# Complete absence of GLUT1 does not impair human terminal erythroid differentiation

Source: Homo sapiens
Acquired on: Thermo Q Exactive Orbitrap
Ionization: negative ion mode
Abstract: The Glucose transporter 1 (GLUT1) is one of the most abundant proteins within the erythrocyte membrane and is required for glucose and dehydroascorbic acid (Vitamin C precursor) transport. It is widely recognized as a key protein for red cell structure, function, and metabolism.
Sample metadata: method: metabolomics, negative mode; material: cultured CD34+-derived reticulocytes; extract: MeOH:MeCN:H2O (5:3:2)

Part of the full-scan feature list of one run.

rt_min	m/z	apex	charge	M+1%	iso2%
4.85	150.0548	2.0e3	-	-	-
4.85	310.8776	1.6e3	-	-	-
4.85	288.9008	1.5e3	-	-	-
4.85	126.0546	1.4e3	-	-	-
4.85	177.8879	1.4e3	-	-	-
4.85	222.9761	1.3e3	-	-	-
4.85	159.0137	1.3e3	-	-	-
4.86	216.0541	2.0e3	-	-	-
4.86	274.8857	1.3e3	-	-	-
4.88	162.9668	1.1e4	-	-	-
4.88	158.8919	1.0e4	-	-	-
4.88	140.9846	2.3e3	-	-	-
4.88	241.0384	2.2e3	-	-	-
4.88	351.2027	1.7e3	-	-	-
4.88	241.0623	1.7e3	-	-	-
4.88	445.0843	1.6e3	-	-	-
4.88	184.0474	1.6e3	-	-	-
4.88	259.8529	1.5e3	-	-	-
4.88	241.1804	1.4e3	-	-	-
4.88	153.0909	1.4e3	-	-	-
4.88	163.0218	1.4e3	-	-	-
4.88	238.8909	1.4e3	-	-	-
4.88	299.0438	1.3e3	-	-	-
4.89	198.8963	2.0e3	-	-	-
4.89	124.9818	1.3e3	-	-	-
4.89	204.9031	1.3e3	-	-	-
4.89	189.8880	1.3e3	-	-	-
4.89	254.8647	1.6e3	-	-	-
4.91	188.8868	1.6e3	-	-	-
4.91	134.0345	1.6e3	-	-	-
4.91	657.1575	1.3e3	-	-	-
4.93	258.9207	1.3e3	-	-	-
